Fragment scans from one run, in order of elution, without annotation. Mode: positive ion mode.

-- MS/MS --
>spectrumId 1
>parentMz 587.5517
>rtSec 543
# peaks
#1 587.549=100
#2 504.354=3

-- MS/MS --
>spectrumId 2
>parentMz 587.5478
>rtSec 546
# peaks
#1 587.548=100
#2 478.330=18
#3 504.343=10
#4 184.074=9
#5 341.299=5
#6 355.196=4
#7 505.345=3

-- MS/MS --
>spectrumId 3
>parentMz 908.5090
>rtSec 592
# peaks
#1 305.979=100
#2 908.512=49
#3 306.981=12
#4 184.070=9
#5 465.313=6
#6 303.984=5
#7 307.982=5
#8 283.018=4
#9 283.996=3
#10 786.601=3
#11 906.510=3
#12 104.103=2
#13 604.544=2
#14 603.533=2
#15 605.547=2
#16 268.001=2

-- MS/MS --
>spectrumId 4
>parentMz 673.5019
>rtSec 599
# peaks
#1 673.502=100
#2 337.234=9
#3 671.484=6
#4 577.516=5
#5 184.075=4
#6 393.259=3

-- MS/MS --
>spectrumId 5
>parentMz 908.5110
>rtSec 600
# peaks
#1 305.980=100
#2 908.510=47
#3 306.980=23
#4 465.318=10
#5 307.980=7
#6 303.986=3
#7 477.354=3
#8 184.073=3
#9 104.104=3
#10 451.339=3
#11 283.021=2
#12 604.544=2
#13 806.574=2
#14 246.907=2
#15 906.499=2
#16 629.551=2

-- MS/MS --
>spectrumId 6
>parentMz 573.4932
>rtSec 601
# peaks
#1 573.498=100
#2 571.453=7

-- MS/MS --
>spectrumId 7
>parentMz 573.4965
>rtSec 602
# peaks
#1 573.497=100

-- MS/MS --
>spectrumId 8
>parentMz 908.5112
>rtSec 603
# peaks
#1 305.978=100
#2 908.513=51
#3 306.983=17
#4 738.544=6
#5 307.981=6
#6 303.986=5
#7 283.017=5
#8 603.541=5
#9 184.072=4
#10 906.514=3
#11 739.548=3
#12 104.106=2
#13 477.350=2
#14 284.000=2
#15 246.909=2

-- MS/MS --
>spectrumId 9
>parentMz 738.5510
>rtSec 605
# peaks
#1 738.549=100
#2 184.072=12
#3 601.517=2
#4 185.074=1
#5 736.577=1
#6 595.474=1
#7 484.324=1

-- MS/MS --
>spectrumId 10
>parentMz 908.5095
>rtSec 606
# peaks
#1 305.979=100
#2 908.514=54
#3 306.980=15
#4 303.985=9
#5 307.978=6
#6 283.016=4
#7 906.521=3
#8 603.536=3
#9 104.107=2
#10 629.556=2
#11 289.982=2

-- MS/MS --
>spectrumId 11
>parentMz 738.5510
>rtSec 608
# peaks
#1 738.550=100
#2 184.072=27
#3 306.277=3
#4 735.575=3
#5 597.489=2
#6 601.518=2

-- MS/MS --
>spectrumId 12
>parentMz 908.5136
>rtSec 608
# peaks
#1 305.979=100
#2 908.508=58
#3 306.981=21
#4 738.548=6
#5 303.980=5
#6 104.105=5
#7 307.979=4
#8 283.997=3
#9 906.512=3
#10 604.546=2
#11 184.072=2
#12 289.983=2
#13 739.542=2
#14 603.538=2

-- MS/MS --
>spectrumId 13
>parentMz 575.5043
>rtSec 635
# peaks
#1 575.503=100
#2 263.238=18
#3 573.496=16
#4 95.085=16
#5 296.254=14
#6 313.277=11
#7 239.235=11
#8 109.099=10
#9 282.280=9
#10 123.116=8
#11 310.312=8
#12 245.224=7
#13 573.406=7
#14 83.087=6
#15 135.116=6
#16 81.068=5
#17 133.101=5
#18 121.100=5
#19 137.132=5
#20 151.146=5
#21 161.127=5

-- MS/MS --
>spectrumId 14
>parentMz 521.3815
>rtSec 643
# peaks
#1 521.382=100
#2 327.250=18
#3 355.285=18
#4 155.144=13
#5 127.110=9
#6 383.315=8
#7 349.232=7
#8 405.295=6
#9 356.288=6
#10 381.326=6
#11 328.259=6
#12 299.225=5
#13 321.201=5

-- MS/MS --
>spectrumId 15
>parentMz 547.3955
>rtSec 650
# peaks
#1 547.397=100
#2 437.357=16
#3 299.222=10
#4 243.157=8
#5 298.346=7
#6 135.116=7
#7 355.280=7
#8 409.322=6
#9 155.141=6
#10 438.364=6
#11 545.392=6
#12 403.278=6
#13 459.341=6

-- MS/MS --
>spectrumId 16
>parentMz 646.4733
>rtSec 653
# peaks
#1 646.473=100
#2 319.224=63
#3 557.412=33
#4 507.398=25
#5 445.285=23
#6 124.085=17
#7 293.207=16
#8 320.228=13
#9 327.250=11
#10 559.431=10
#11 291.193=10
#12 558.423=10
#13 447.304=9
#14 321.243=8
#15 353.274=8
#16 508.417=7
#17 419.279=7
#18 118.082=7

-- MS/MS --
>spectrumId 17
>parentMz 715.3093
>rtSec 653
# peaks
#1 547.398=100
#2 548.401=37
#3 549.400=7
#4 497.278=6
#5 195.087=5
#6 265.144=5
#7 459.337=5
#8 573.480=5
#9 297.204=4
#10 409.325=4
#11 243.155=4
#12 437.369=4
#13 713.500=4

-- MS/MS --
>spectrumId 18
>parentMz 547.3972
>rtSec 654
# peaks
#1 547.397=100
#2 437.364=20
#3 297.205=9
#4 243.156=9
#5 355.283=8
#6 135.115=8
#7 298.344=6
#8 319.189=5
#9 438.364=5
#10 431.311=5
#11 459.348=5
#12 377.261=5
#13 265.252=4
#14 409.330=4
#15 99.080=3
#16 356.284=3
#17 265.140=3
#18 460.345=2
#19 244.160=2
#20 137.130=2
#21 211.202=2
#22 109.102=2
#23 313.280=2

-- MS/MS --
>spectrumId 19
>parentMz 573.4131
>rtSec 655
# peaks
#1 573.413=100
#2 271.190=14
#3 463.381=9
#4 293.173=7
#5 127.110=6
#6 283.258=5
#7 486.362=5
#8 272.199=4
#9 485.354=4

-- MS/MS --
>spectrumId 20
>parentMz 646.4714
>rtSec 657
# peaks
#1 646.475=100
#2 291.190=36
#3 557.416=32
#4 417.262=16
#5 355.282=15
#6 319.223=13
#7 377.261=10
#8 559.434=9
#9 643.457=9
#10 418.262=9
#11 292.193=8
#12 356.284=8
#13 383.316=7
#14 132.100=7
#15 237.141=7

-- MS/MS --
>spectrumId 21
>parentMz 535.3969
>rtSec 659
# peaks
#1 535.398=100
#2 282.277=39
#3 397.328=13
#4 425.359=13
#5 299.306=12
#6 369.303=12
#7 381.799=11
#8 285.202=11
#9 271.189=11
#10 336.798=10
#11 533.419=10
#12 281.293=8
#13 363.790=7
#14 411.345=7
#15 313.241=7
#16 471.792=7
#17 447.342=6
#18 283.280=6
#19 448.344=5
#20 419.314=5
#21 533.363=5

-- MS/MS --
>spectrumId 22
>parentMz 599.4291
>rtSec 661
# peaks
#1 599.429=100
#2 299.220=17
#3 313.274=13
#4 489.395=12
#5 340.293=12
#6 511.372=12
#7 339.290=10
#8 314.274=8
#9 321.203=8
#10 405.297=7
#11 490.391=6
#12 578.516=5
#13 322.204=5
#14 597.503=4
#15 300.222=4
#16 149.129=4
#17 535.404=4
#18 427.280=4
#19 512.385=3
#20 579.527=3
#21 265.253=3

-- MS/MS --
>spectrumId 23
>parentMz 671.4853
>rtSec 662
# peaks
#1 671.488=100
#2 317.209=19
#3 443.277=11
#4 355.280=10
#5 583.434=7
#6 318.208=7
#7 585.452=6
#8 319.223=5
#9 535.403=4
#10 584.438=4
#11 421.295=3
#12 303.233=3
#13 291.194=2

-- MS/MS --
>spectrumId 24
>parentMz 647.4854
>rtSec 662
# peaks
#1 647.485=100
#2 645.471=47
#3 321.241=15
#4 355.283=14
#5 531.400=9
#6 475.340=8
#7 291.190=8
#8 132.101=6
#9 327.249=5
#10 293.207=5
#11 532.412=5
#12 557.415=5
#13 447.306=3
#14 155.141=3
#15 503.374=3
#16 123.114=3
#17 356.282=2
#18 263.158=2
#19 504.374=2

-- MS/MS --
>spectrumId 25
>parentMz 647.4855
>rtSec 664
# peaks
#1 647.487=100
#2 645.473=46
#3 321.238=15
#4 293.209=10
#5 327.250=10
#6 355.282=9
#7 533.418=8
#8 531.399=8
#9 291.193=7
#10 449.324=7
#11 132.101=6
#12 532.407=5
#13 503.372=5
#14 99.079=5
#15 535.404=4
#16 263.159=4
#17 509.417=4
#18 265.176=4
#19 383.312=4
#20 323.257=3
#21 475.334=3
#22 322.243=3
#23 377.265=3
#24 389.233=3
#25 561.451=3
#26 557.417=3
#27 127.110=3
#28 511.430=3

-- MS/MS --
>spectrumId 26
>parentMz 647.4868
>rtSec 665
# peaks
#1 647.485=100
#2 645.471=25
#3 321.240=10
#4 327.251=8
#5 447.307=7
#6 263.161=6
#7 293.207=6
#8 559.433=6
#9 531.401=5
#10 355.281=4
#11 323.255=3
#12 560.435=3
#13 322.244=3
#14 328.254=2
#15 503.372=2
#16 533.421=2
#17 294.209=2
#18 475.337=2
#19 99.079=2
#20 389.231=2
#21 557.426=2
#22 532.408=2
#23 383.315=2
#24 295.219=2
#25 349.231=2
#26 537.458=2
#27 561.439=2
#28 183.172=1

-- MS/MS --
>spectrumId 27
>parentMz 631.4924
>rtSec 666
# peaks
#1 631.490=100
#2 629.561=39
#3 356.289=8
#4 585.535=6
#5 381.299=4
#6 383.312=4
#7 562.415=4
#8 319.226=4
#9 375.256=4
#10 629.486=3
#11 355.279=3
#12 279.188=3

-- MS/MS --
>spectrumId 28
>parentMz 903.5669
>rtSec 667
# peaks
#1 903.565=100
#2 625.265=91
#3 538.255=32
#4 626.268=31
#5 565.245=27
#6 885.553=25
#7 537.252=18
#8 607.259=17
#9 566.248=16
#10 886.555=15
#11 503.242=12
#12 539.263=9
#13 624.258=8
#14 627.275=7
#15 581.273=7
#16 608.261=6
#17 606.247=6
#18 504.247=5
#19 305.979=5
#20 521.256=5
#21 887.561=4
#22 582.283=3
#23 799.551=3
#24 540.267=3
#25 800.558=3
#26 601.525=3
#27 522.260=2
#28 609.259=2

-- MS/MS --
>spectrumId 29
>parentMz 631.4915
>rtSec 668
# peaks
#1 631.491=100
#2 629.559=28
#3 382.302=12
#4 319.222=12
#5 356.285=10
#6 375.249=9
#7 355.281=8
#8 522.463=7
#9 327.252=6
#10 313.278=6
#11 410.332=4
#12 357.297=4
#13 328.255=4

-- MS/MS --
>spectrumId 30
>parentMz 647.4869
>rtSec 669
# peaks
#1 647.487=100
#2 293.208=12
#3 559.434=8
#4 355.284=6
#5 321.239=6
#6 419.277=5
#7 560.439=4
#8 327.252=4
#9 561.447=3
#10 447.307=2
#11 645.472=2
#12 265.177=2
#13 421.287=2
#14 295.222=2
#15 294.210=2
#16 356.287=2
#17 323.254=2
#18 531.399=2
#19 322.244=2
#20 537.453=2
#21 377.259=2
#22 420.280=1
#23 539.463=1
#24 391.246=1
#25 211.204=1
#26 521.458=1
#27 383.315=1
#28 381.298=1

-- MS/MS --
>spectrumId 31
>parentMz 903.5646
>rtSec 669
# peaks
#1 903.566=100
#2 625.267=85
#3 626.269=32
#4 565.244=30
#5 538.257=28
#6 885.553=18
#7 537.248=16
#8 607.256=13
#9 886.555=12
#10 566.250=10
#11 503.245=9
#12 581.274=9
#13 624.258=8
#14 539.259=8
#15 521.254=6
#16 608.262=6
#17 627.270=5
#18 504.247=5
#19 582.282=4
#20 606.252=4
#21 799.554=3
#22 887.564=3
#23 522.258=3
#24 305.982=2
#25 580.269=2

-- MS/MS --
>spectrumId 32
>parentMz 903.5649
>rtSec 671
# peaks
#1 903.566=100
#2 625.265=92
#3 626.269=35
#4 538.257=31
#5 565.246=30
#6 885.554=20
#7 537.250=19
#8 607.254=14
#9 539.262=13
#10 566.249=13
#11 581.278=12
#12 503.243=12
#13 886.557=11
#14 624.259=9
#15 521.254=7
#16 608.260=6
#17 627.273=6
#18 582.280=4
#19 606.255=4
#20 887.563=4
#21 799.557=4
#22 504.248=3
#23 567.252=3
#24 522.257=2
#25 628.271=2

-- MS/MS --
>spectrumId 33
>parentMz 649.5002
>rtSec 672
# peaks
#1 647.488=100
#2 649.500=64
#3 559.433=10
#4 321.240=7
#5 293.207=6
#6 265.176=5
#7 327.253=4
#8 355.282=4
#9 561.449=4
#10 447.307=3
#11 322.243=3
#12 183.173=3
#13 393.257=3
#14 563.460=2
#15 419.277=2
#16 391.246=2
#17 383.311=2
#18 124.085=2
#19 353.267=2

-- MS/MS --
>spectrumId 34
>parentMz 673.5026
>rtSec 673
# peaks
#1 673.503=100
#2 319.225=12
#3 321.240=11
#4 671.490=10
#5 585.450=6
#6 293.206=4
#7 273.187=4
#8 586.446=3
#9 549.406=3
#10 355.287=3
#11 447.310=3
#12 445.296=3
#13 587.461=3
#14 353.269=3
#15 501.356=3
#16 419.278=3
#17 320.224=2
#18 383.314=2
#19 557.415=2
#20 322.243=2
#21 265.174=2
#22 409.334=2
#23 529.395=2
#24 577.533=2
#25 81.070=2

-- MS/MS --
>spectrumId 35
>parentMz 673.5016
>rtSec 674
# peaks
#1 673.503=100
#2 319.223=9
#3 587.466=6
#4 671.484=6
#5 585.455=6
#6 355.282=6
#7 321.242=5
#8 293.207=5
#9 445.290=4
#10 265.177=4
#11 557.412=3
#12 563.456=3
#13 356.286=3
#14 586.452=3
#15 447.310=3
#16 549.419=2
#17 473.322=2
#18 411.344=2
#19 382.298=2

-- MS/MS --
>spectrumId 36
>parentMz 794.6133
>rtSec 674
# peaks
#1 794.613=100
#2 184.071=8
#3 549.420=3

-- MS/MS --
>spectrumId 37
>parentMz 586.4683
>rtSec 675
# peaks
#1 299.221=100
#2 439.376=83
#3 271.191=58
#4 355.286=47
#5 155.143=38
#6 327.252=29
#7 440.378=21
#8 300.224=18
#9 356.288=17
#10 383.316=17
#11 127.109=9
#12 137.130=8
#13 328.253=8
#14 441.386=7
#15 411.345=7
#16 211.205=7
#17 412.349=6
#18 183.174=6
#19 272.185=5
#20 384.316=5
#21 95.084=5
#22 558.024=4
#23 109.099=4
#24 239.236=3

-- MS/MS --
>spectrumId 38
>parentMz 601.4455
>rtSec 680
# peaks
#1 601.445=100
#2 299.219=14
#3 491.408=12
#4 321.206=8
#5 513.390=6
#6 322.208=5
#7 408.322=5
#8 409.328=4
#9 155.141=4
#10 429.303=4

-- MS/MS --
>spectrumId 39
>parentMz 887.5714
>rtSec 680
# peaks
#1 591.261=100
#2 609.270=46
#3 592.264=38
#4 887.569=33
#5 610.273=20
#6 608.262=19
#7 869.559=14
#8 531.240=9
#9 870.563=8
#10 559.234=7
#11 549.248=7
#12 593.264=6
#13 611.274=4
#14 548.241=3
#15 532.242=3
#16 607.254=3
#17 550.250=2
#18 871.573=2
#19 575.265=2

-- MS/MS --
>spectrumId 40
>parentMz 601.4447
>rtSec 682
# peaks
#1 601.445=100
#2 299.219=14
#3 491.407=10
#4 513.389=9
#5 321.203=7
#6 429.294=6
#7 407.314=6
#8 492.419=4
#9 155.142=3
#10 300.223=3
#11 514.395=3
#12 297.200=3
#13 408.320=2
#14 95.085=2
#15 430.309=2
#16 353.268=2
#17 536.442=2
#18 81.068=2

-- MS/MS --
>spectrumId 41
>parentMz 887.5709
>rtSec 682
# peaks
#1 591.261=100
#2 609.270=52
#3 592.265=40
#4 887.572=36
#5 610.275=19
#6 608.263=18
#7 869.559=12
#8 870.565=9
#9 549.251=8
#10 593.266=7
#11 559.232=7
#12 531.239=7
#13 611.277=4
#14 548.241=4
#15 560.238=3
#16 532.241=3
#17 607.258=3
#18 550.252=3
#19 871.562=2
#20 590.250=2

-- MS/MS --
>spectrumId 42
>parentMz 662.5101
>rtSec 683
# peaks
#1 662.507=100
#2 659.515=49
#3 293.208=28
#4 419.277=28
#5 468.413=25
#6 573.443=24
#7 660.527=24
#8 321.239=18
#9 601.447=15
#10 535.431=14
#11 311.295=14
#12 327.253=14
#13 335.258=14
#14 602.445=13
#15 295.229=11
#16 341.271=10
#17 307.213=10
#18 574.455=10
#19 575.471=10
#20 136.064=10
#21 660.481=9
#22 355.279=9

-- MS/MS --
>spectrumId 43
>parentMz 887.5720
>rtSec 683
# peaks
#1 591.260=100
#2 609.271=52
#3 592.265=39
#4 887.571=31
#5 610.275=19
#6 608.264=17
#7 869.559=12
#8 531.239=10
#9 549.251=8
#10 593.268=8
#11 559.235=8
#12 870.563=7
#13 611.277=4
#14 548.240=4
#15 532.243=3
#16 550.253=3
#17 560.240=3
#18 871.562=2

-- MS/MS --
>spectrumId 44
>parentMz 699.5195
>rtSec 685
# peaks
#1 699.519=100
#2 317.207=9
#3 291.193=8
#4 293.211=6
#5 611.461=5
#6 319.223=5
#7 409.336=5
#8 561.449=5
#9 613.484=4
#10 383.316=3
#11 583.428=3
#12 471.310=2
#13 419.271=2
#14 417.256=2
#15 563.437=2
#16 697.536=2
#17 562.459=2
#18 535.430=2
#19 411.343=2
#20 585.453=2
#21 584.436=2

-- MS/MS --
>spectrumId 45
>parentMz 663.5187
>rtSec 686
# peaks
#1 661.502=100
#2 663.519=75
#3 660.531=8
#4 573.443=7
#5 421.297=5
#6 311.290=4
#7 407.274=4
#8 293.205=4
#9 551.467=4

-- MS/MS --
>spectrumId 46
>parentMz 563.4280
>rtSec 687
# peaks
#1 563.429=100
#2 561.455=12
#3 299.218=9
#4 453.396=9
#5 282.275=8
#6 369.297=8
#7 321.203=7
#8 127.110=6
#9 426.360=5
#10 310.310=5
#11 313.235=5
#12 560.515=4
#13 425.369=4
#14 475.375=4
#15 561.400=4
#16 383.311=3
#17 397.329=3
#18 271.187=3
#19 155.138=3
#20 447.339=3
#21 370.301=3
#22 327.255=3
#23 398.331=2
#24 264.266=2
#25 300.224=2
#26 454.401=2
#27 99.080=2
#28 95.086=2

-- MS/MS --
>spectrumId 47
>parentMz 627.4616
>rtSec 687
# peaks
#1 627.460=100
#2 561.449=12
#3 405.302=10
#4 517.425=9
#5 562.454=7
#6 563.429=6
#7 624.029=6
#8 327.253=6
#9 183.174=4
#10 518.435=3
#11 427.283=3
#12 349.236=3

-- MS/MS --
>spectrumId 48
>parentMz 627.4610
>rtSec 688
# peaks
#1 627.462=100
#2 327.251=16
#3 517.432=13
#4 561.448=9
#5 183.172=9
#6 405.302=8
#7 539.407=7
#8 563.437=6
#9 427.287=5
#10 624.033=5
#11 349.236=4
#12 328.250=4
#13 406.302=4
#14 428.293=3

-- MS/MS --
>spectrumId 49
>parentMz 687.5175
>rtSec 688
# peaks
#1 687.520=100
#2 685.442=20
#3 319.223=12
#4 621.467=8
#5 627.455=6
#6 445.292=6
#7 369.302=4
#8 305.211=4
#9 600.464=4
#10 446.293=3
#11 599.462=3
#12 628.455=3
#13 80.948=3
#14 321.234=3

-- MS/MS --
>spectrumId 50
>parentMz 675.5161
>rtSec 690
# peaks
#1 675.518=100
#2 673.501=66
#3 291.190=10
#4 321.241=9
#5 355.280=8
#6 293.208=7
#7 559.432=6
#8 475.337=6
#9 319.221=5
#10 383.309=5
#11 417.263=4
#12 132.098=3
#13 587.468=3
#14 263.159=3
#15 585.458=2
#16 560.433=2
#17 561.456=2
#18 447.311=2
#19 405.299=2
#20 322.243=2
#21 183.175=2
#22 586.454=2
#23 672.493=2
#24 503.372=2

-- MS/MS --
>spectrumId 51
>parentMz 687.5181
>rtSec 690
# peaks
#1 687.522=100
#2 685.440=33
#3 369.298=11
#4 319.223=8
#5 355.282=7
#6 445.291=6
#7 409.328=6
#8 599.467=5
#9 321.242=5

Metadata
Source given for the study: food metagenome
Acquired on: maXis
Material: Pandoro
Method: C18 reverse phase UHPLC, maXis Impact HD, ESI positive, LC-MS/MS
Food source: complex
Extract: ethanol-water (19:1)
Title: GFOP - Food - Italy - Italy plate1
